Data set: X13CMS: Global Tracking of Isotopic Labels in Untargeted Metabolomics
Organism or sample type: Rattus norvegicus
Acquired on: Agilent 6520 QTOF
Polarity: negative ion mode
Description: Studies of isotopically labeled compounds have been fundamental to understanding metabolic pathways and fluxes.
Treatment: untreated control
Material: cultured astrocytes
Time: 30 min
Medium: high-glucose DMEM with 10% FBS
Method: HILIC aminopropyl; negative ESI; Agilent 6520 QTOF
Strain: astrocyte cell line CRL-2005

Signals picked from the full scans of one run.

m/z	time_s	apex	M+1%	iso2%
764.440	1269	3.5e3	-	-
633.648	1269	2.3e3	-	-
863.483	1270	7.7e3	-	-
861.486	1270	6.6e3	-	-
453.781	1270	5.0e3	-	-
279.907	1270	4.7e3	-	-
395.823	1270	4.7e3	-	-
397.821	1270	3.2e3	-	-
337.865	1270	2.9e3	-	-
839.502	1270	2.8e3	-	-
619.544	1271	7.3e3	-	-
511.740	1271	4.9e3	-	-
677.506	1271	4.7e3	-	-
627.656	1271	4.2e3	-	-
515.734	1271	2.9e3	-	-
685.613	1271	2.9e3	-	-
625.098	1271	2.8e3	-	-
766.437	1272	3.7e3	-	-
569.698	1272	3.2e3	-	-
711.038	1272	2.8e3	-	-
843.497	1272	2.7e3	-	-
573.693	1273	2.5e3	-	-
650.521	1274	5.3e3	-	-
571.696	1274	3.3e3	-	-
713.034	1274	3.0e3	-	-
881.372	1274	2.8e3	-	-
631.651	1275	4.7e3	-	-
221.948	1276	4.5e3	-	-
455.779	1277	3.9e3	-	-
629.653	1277	5.6e3	-	-
566.579	1278	5.3e3	-	-
561.586	1283	4.4e3	-	-
506.623	1284	1.2e4	-	-
382.719	1285	8.9e3	-	-
210.929	1285	6.4e3	-	-
501.637	1285	3.6e3	-	-
705.486	1285	2.9e3	-	-
850.392	1285	2.6e3	-	-
390.707	1287	4.0e3	-	-
440.677	1288	9.6e3	-	-
508.620	1288	3.9e3	-	-
786.506	1288	3.0e3	-	-
782.515	1288	2.4e3	72	-
330.752	1289	1.1e4	-	-
784.511	1289	3.0e3	-	-
497.674	1289	2.7e3	-	-
498.635	1290	8.2e3	-	-
788.488	1290	2.9e3	-	-
682.497	1290	2.8e3	-	-
448.665	1291	7.5e3	-	-
787.473	1291	4.0e3	61	-
559.591	1291	3.0e3	-	-
530.610	1291	2.4e3	-	-
531.609	1292	3.1e3	-	-
785.485	1292	2.5e3	-	-
332.749	1293	2.9e3	-	-
503.629	1293	4.1e3	-	-
563.583	1293	2.7e3	-	-
248.044	1293	2.4e3	-	-
388.710	1294	1.0e4	-	-
214.835	1294	3.4e3	-	-
532.607	1294	2.8e3	-	-
274.790	1295	3.5e3	-	-
131.045	1298	5.5e3	-	-
806.403	1302	3.2e3	-	-
568.575	1302	2.8e3	-	-
656.508	1302	2.5e3	-	-
812.391	1303	7.0e3	-	-
814.390	1303	4.9e3	-	-
598.550	1303	3.1e3	58	64
810.393	1304	7.3e3	-	-
808.396	1304	5.8e3	-	-
805.433	1304	2.7e3	-	-
572.566	1304	2.4e3	-	-
576.561	1306	1.0e4	12	94
516.605	1306	8.2e3	-	-
580.555	1306	5.7e3	-	-
636.515	1306	5.0e3	29	55
398.692	1306	3.2e3	-	-
816.395	1306	2.8e3	-	-
458.648	1307	9.6e3	-	-
462.642	1307	7.3e3	-	-
574.564	1307	6.6e3	15	-
522.596	1307	4.8e3	-	-
514.608	1307	3.5e3	-	-
692.478	1307	2.7e3	37	104
632.522	1307	2.5e3	42	-
634.519	1308	4.2e3	-	-
830.366	1308	3.8e3	-	-
582.551	1308	2.6e3	-	-
269.977	1308	2.4e3	-	-
518.603	1308	1.1e4	8	79
828.365	1308	5.3e3	-	-
460.645	1309	1.1e4	-	-
402.686	1309	7.5e3	-	-
826.368	1309	5.5e3	-	-
824.371	1309	4.6e3	-	-
404.684	1309	4.3e3	-	-
456.651	1309	3.6e3	-	-
464.638	1309	3.4e3	-	-
822.376	1309	2.6e3	-	-
844.339	1310	4.7e3	-	-
650.494	1310	3.8e3	32	99
214.032	1310	3.1e3	-	-
708.453	1310	2.4e3	42	109
400.689	1311	7.4e3	-	-
532.580	1311	6.0e3	-	-
592.535	1312	9.2e3	-	-
344.728	1312	8.5e3	-	-
594.532	1312	7.8e3	-	-
596.531	1312	4.9e3	-	-
842.341	1312	4.6e3	-	-
346.725	1312	3.8e3	-	-
288.767	1313	7.0e3	-	-
590.538	1313	5.3e3	-	-
538.571	1313	4.0e3	-	-
840.346	1313	3.7e3	-	-
342.731	1314	9.6e3	-	-
340.734	1314	5.4e3	-	-
614.518	1314	3.0e3	-	-
654.490	1314	2.7e3	-	-
846.339	1315	3.4e3	-	-
858.316	1316	4.4e3	-	-
666.469	1316	4.1e3	-	-
862.311	1316	3.2e3	-	-
670.461	1316	2.7e3	-	-
726.423	1316	2.7e3	-	-
724.426	1316	2.6e3	-	-
534.577	1317	8.4e3	11	83
472.624	1317	2.9e3	-	-
580.542	1317	2.6e3	-	-
478.615	1318	6.1e3	-	-
856.319	1318	3.3e3	-	-
414.666	1318	2.9e3	-	-
530.580	1318	2.6e3	-	-
476.618	1319	9.0e3	-	-
474.621	1319	6.9e3	-	-
416.663	1319	6.9e3	-	-
860.313	1319	4.1e3	-	-
872.294	1319	3.0e3	-	-
664.467	1319	2.4e3	-	-
606.511	1320	5.1e3	-	-
480.612	1320	2.9e3	-	-
212.019	1321	7.8e3	-	-
608.509	1321	7.7e3	-	-
610.506	1321	7.1e3	-	-
876.287	1321	4.0e3	-	-
668.466	1321	4.0e3	-	-
552.548	1322	6.6e3	-	-
420.657	1322	4.6e3	-	-
686.437	1322	2.9e3	-	-
554.546	1323	3.8e3	-	-
362.699	1323	3.7e3	-	-
626.480	1324	6.5e3	-	-
548.554	1324	5.4e3	-	-
356.708	1324	3.8e3	-	-
878.287	1324	3.0e3	-	-
550.551	1325	7.5e3	-	-
612.503	1325	4.8e3	-	-
622.487	1325	4.4e3	-	-
874.289	1325	4.1e3	-	-
418.660	1326	7.5e3	-	-
684.439	1326	4.0e3	-	-
496.587	1326	3.1e3	-	-
742.397	1326	2.5e3	-	-
524.550	1326	2.4e3	-	-
358.705	1327	7.3e3	-	-
228.812	1327	5.6e3	-	-
894.261	1327	2.7e3	-	-
490.595	1328	6.6e3	-	-
494.590	1328	6.3e3	-	-
624.483	1329	6.5e3	-	-
223.047	1329	5.5e3	-	-
890.263	1329	3.4e3	-	-
155.063	1330	9.9e3	-	-
698.419	1330	3.0e3	-	-
192.035	1330	3.0e3	-	-
488.598	1330	2.7e3	-	-
224.818	1331	7.8e3	-	-
628.478	1331	4.7e3	-	-
630.481	1331	2.5e3	-	-
492.592	1332	8.0e3	-	-
564.528	1333	4.7e3	-	-
682.444	1333	3.2e3	-	-
360.702	1334	7.0e3	-	-
702.413	1334	2.9e3	-	-
226.815	1335	9.9e3	-	-
132.946	1335	9.4e3	-	-
758.371	1335	2.4e3	-	-
434.634	1336	7.8e3	-	-
436.631	1337	4.7e3	-	-
134.942	1337	3.8e3	-	-
570.520	1337	3.7e3	-	-
906.237	1337	2.7e3	-	-
432.637	1338	6.7e3	-	-
892.261	1338	3.1e3	-	-
298.750	1338	1.2e4	-	-
190.038	1338	7.8e3	-	-
87.973	1338	3.9e3	-	-
200.014	1338	2.6e3	-	-
